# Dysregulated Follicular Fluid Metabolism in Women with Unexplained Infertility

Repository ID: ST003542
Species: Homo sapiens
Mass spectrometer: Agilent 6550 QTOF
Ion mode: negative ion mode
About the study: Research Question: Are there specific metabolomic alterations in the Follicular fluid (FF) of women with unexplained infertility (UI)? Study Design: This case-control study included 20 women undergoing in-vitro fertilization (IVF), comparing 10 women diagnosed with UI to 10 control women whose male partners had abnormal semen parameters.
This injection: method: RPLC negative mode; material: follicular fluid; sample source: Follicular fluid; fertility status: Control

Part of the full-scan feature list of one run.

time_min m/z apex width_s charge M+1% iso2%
16.52 194.988 5.0e3 126 - - -
16.52 465.302 5.0e3 15 - - -
16.52 224.995 4.9e3 262 - - -
16.52 208.984 4.6e3 255 - - -
16.52 200.997 4.5e3 258 - - -
16.52 146.987 4.4e3 262 - - -
16.52 274.994 4.4e3 276 - - -
16.52 186.997 4.2e3 273 - - -
16.61 144.868 7.6e4 201 - - -
16.61 128.891 4.2e4 144 1 13 106
16.61 148.862 2.4e4 199 - - -
16.61 132.885 1.8e4 164 - - -
16.61 153.867 1.7e4 115 - - -
16.61 155.909 1.6e4 17 - - -
16.61 157.907 1.3e4 17 - - -
16.61 256.765 1.2e4 26 - - -
16.61 155.864 1.1e4 116 - - -
16.61 254.768 7.9e3 26 - - -
16.61 258.762 7.7e3 39 - - -
16.61 110.975 5.9e3 84 - - -
16.61 150.859 4.1e3 210 - - -
16.68 197.807 4.3e5 28 - - -
16.68 195.810 3.6e5 28 - - -
16.68 199.804 2.0e5 26 - - -
16.68 160.841 1.8e5 65 1 4 100
16.68 146.865 7.3e4 204 - - -
16.68 164.835 6.0e4 87 - - -
16.68 201.800 3.6e4 28 - - -
16.68 134.893 1.9e4 135 1 10 34
16.68 193.814 1.8e4 32 - - -
16.68 154.897 1.2e4 62 - - -
16.68 166.833 1.2e4 200 - - -
16.68 158.845 1.0e4 64 - - -
16.68 198.807 7.5e3 36 - - -
16.68 196.810 6.8e3 37 - - -
16.68 159.844 5.1e3 172 - - -
16.72 172.838 4.2e4 18 1 9 84
16.72 170.832 2.2e4 41 - - -
16.72 168.834 1.6e4 48 - - -
16.72 176.834 1.1e4 24 - - -
